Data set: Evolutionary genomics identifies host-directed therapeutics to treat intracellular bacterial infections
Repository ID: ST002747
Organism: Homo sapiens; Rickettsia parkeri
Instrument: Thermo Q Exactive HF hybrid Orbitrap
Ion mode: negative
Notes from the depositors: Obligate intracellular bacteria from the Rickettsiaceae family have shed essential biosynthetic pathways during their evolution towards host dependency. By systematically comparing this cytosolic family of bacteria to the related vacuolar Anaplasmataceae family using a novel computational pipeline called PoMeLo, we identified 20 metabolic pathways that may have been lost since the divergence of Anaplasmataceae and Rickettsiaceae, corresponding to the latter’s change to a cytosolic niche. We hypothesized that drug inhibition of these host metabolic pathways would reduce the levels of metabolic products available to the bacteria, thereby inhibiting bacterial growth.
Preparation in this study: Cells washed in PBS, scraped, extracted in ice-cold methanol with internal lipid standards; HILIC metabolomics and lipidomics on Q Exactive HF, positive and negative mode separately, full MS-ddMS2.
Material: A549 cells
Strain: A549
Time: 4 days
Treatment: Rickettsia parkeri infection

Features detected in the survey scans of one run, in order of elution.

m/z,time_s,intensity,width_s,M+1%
564.501,339,5.5e5,4,-
1482.087,339,2.1e5,10,102
783.567,339,2.1e5,10,-
752.525,339,1.3e6,5,-
809.583,339,8.1e5,4,42
550.485,339,3.2e5,4,40
786.567,340,1.5e6,9,-
450.315,340,3.7e5,24,-
744.528,340,2.4e5,9,-
437.291,340,2.3e5,24,-
1570.178,340,1.9e5,5,-
344.135,340,4.2e5,26,-
708.337,340,2.5e5,3,-
1544.160,340,2.4e5,6,84
754.531,340,2.0e5,5,-
798.567,341,6.2e5,5,-
709.554,341,3.6e5,5,46
702.546,341,6.9e5,5,-
1391.068,341,2.4e5,3,-
1459.093,341,2.0e5,7,-
835.600,341,4.1e5,5,46
790.278,341,3.9e5,5,39
675.509,341,2.2e5,4,-
779.594,342,6.6e5,4,-
849.588,342,3.3e5,5,-
786.303,342,3.1e5,4,-
1480.132,342,3.0e5,3,115
228.901,342,2.5e5,4,-
877.582,342,2.4e5,5,-
310.202,342,2.0e5,17,-
596.527,342,5.7e5,5,-
1516.111,342,4.2e5,3,83
1494.150,342,4.1e5,4,91
1390.063,342,2.8e5,3,-
1464.895,343,6.5e5,5,77
672.414,343,2.3e5,4,-
599.501,343,2.0e5,4,-
646.319,343,6.1e5,4,-
723.174,343,3.2e5,3,-
265.148,344,7.1e5,11,-
703.512,344,6.3e5,4,-
825.580,344,5.3e5,4,-
703.550,344,4.2e5,7,-
309.173,344,3.2e5,5,-
228.907,344,2.2e5,4,-
775.600,344,1.2e6,4,-
301.788,344,9.8e5,4,-
1506.090,344,8.0e5,4,94
1054.788,344,5.9e5,3,92
1396.016,344,5.8e5,4,109
804.517,344,4.7e5,4,-
1453.110,344,3.4e5,4,-
736.531,344,2.7e5,4,-
1466.099,345,1.0e6,4,94
311.169,345,8.6e5,17,21
325.184,345,7.7e5,18,24
892.608,345,7.7e5,4,62
785.510,345,6.9e5,4,-
907.566,345,5.0e5,3,46
717.102,345,4.4e5,4,-
727.987,345,4.1e5,2,-
1464.047,345,3.8e5,4,78
723.874,345,3.5e5,4,-
1493.115,345,3.1e5,3,-
1422.034,345,2.5e5,4,95
353.200,345,2.1e5,4,-
295.227,345,2.0e5,4,-
423.276,345,1.8e5,9,-
789.621,345,1.6e6,4,54
1472.048,345,1.1e6,3,89
1261.815,345,9.5e5,5,95
941.614,345,8.0e5,4,62
785.583,345,7.3e5,6,-
1533.111,345,3.0e5,6,-
728.559,345,2.6e5,4,-
878.593,345,4.0e5,5,-
419.320,345,2.8e5,28,-
903.598,346,8.7e5,6,65
307.264,346,4.2e5,36,-
1492.106,346,3.3e5,4,-
292.192,346,3.1e5,21,-
845.602,346,2.3e5,4,-
1475.078,346,2.2e5,3,-
840.530,346,2.2e5,4,-
720.356,346,6.4e5,4,53
706.341,346,4.9e5,4,-
784.351,346,2.3e5,3,-
269.249,346,2.2e5,13,-
811.528,346,2.0e5,3,-
894.624,347,5.2e5,9,56
1235.799,347,3.7e5,4,-
768.358,347,2.9e5,2,-
639.522,347,2.2e5,3,-
730.575,347,1.9e5,4,-
1175.777,347,4.4e5,4,74
754.532,347,3.2e5,5,-
798.369,347,2.9e5,3,-
1482.091,348,1.2e6,4,102
718.540,348,8.8e5,4,40
1526.135,348,8.4e5,3,83
1512.122,348,6.7e5,3,69
1498.064,348,3.3e5,4,84
790.589,348,3.1e5,8,-
857.610,348,2.5e5,11,-
786.304,348,2.2e5,3,-
828.615,348,1.5e6,5,-
814.599,348,1.1e6,6,47
875.603,348,5.0e5,6,81
1536.150,348,4.0e5,5,78
880.608,348,3.7e5,8,-
509.377,348,2.7e5,3,-
735.556,349,2.8e5,4,-
748.910,349,2.2e5,4,-
233.154,349,2.0e5,5,-
1552.153,349,1.3e6,3,99
1538.139,349,8.6e5,4,111
870.615,349,5.1e5,7,-
1432.076,349,3.0e5,4,115
787.535,349,2.8e5,5,-
1222.934,349,2.8e5,2,61
665.537,349,2.0e5,3,-
1508.106,349,1.1e6,4,76
306.252,349,3.5e5,10,-
353.200,349,1.9e5,3,-
769.548,350,3.3e5,4,-
776.584,350,1.1e6,3,-
1484.103,351,7.3e5,11,90
764.581,351,5.3e5,4,-
221.154,351,3.0e5,28,-
697.505,351,7.0e5,3,-
817.561,351,5.7e5,5,-
1561.154,352,8.0e5,5,125
866.592,352,7.5e5,7,58
746.514,352,5.7e5,4,-
723.480,352,3.1e5,5,-
840.616,352,3.0e5,4,-
821.566,352,4.8e5,6,54
683.491,352,3.6e5,4,-
900.597,352,3.1e5,4,-
1458.090,353,9.5e5,4,84
786.536,353,7.0e5,4,-
387.275,353,3.8e5,11,-
804.152,353,3.6e5,3,-
382.377,353,3.0e5,4,-
776.550,353,6.5e5,12,-
1511.122,353,3.8e5,8,-
715.512,353,1.0e6,4,-
754.540,353,8.8e5,5,64
675.516,353,8.7e5,8,29
764.524,353,8.1e5,4,-
1500.099,353,5.6e5,4,109
819.012,353,5.2e5,3,-
878.628,353,4.2e5,7,-
1588.178,354,6.3e5,5,-
1486.113,354,4.4e5,6,-
1582.183,354,4.1e5,4,-
891.597,354,5.0e5,5,-
554.516,355,4.7e5,4,-
1278.035,355,1.1e6,3,97
1236.024,355,1.1e6,3,85
620.538,355,8.2e5,6,-
1248.024,355,6.8e5,2,98
1262.039,355,5.9e5,3,96
1328.050,355,5.2e5,3,86
401.291,355,4.9e5,34,-
791.600,355,4.0e5,4,-
839.601,355,3.8e5,4,-
1550.115,355,3.5e5,3,-
713.290,356,1.5e6,3,31
574.480,356,9.6e5,2,28
1288.049,356,5.3e5,5,59
686.271,356,4.2e5,3,-
879.632,356,2.5e5,5,-
776.584,356,6.2e5,4,-
223.028,356,4.1e5,4,-
1228.020,356,2.0e5,4,-
894.626,357,8.9e5,5,54
573.485,357,5.7e5,5,-
1304.050,357,5.3e5,5,-
880.608,357,4.9e5,5,75
625.516,357,3.0e5,5,-
811.598,357,2.0e5,7,-
770.569,357,1.1e6,6,60
790.595,357,1.0e6,4,-
1526.117,357,5.0e5,5,122
769.550,357,4.9e5,6,-
1274.040,357,3.6e5,4,82
802.601,357,1.6e6,5,69
829.618,357,1.2e6,7,-
696.300,357,7.9e5,5,35
313.079,357,2.3e5,3,-
814.599,358,1.7e6,8,-
1286.040,358,1.2e6,5,97
1553.135,358,5.1e5,5,-
693.301,358,2.7e5,4,-
1313.058,358,2.5e5,3,-
572.482,358,1.6e6,5,-
650.498,358,1.4e6,6,51
1534.122,358,7.2e5,6,102
1305.054,358,5.0e5,5,51
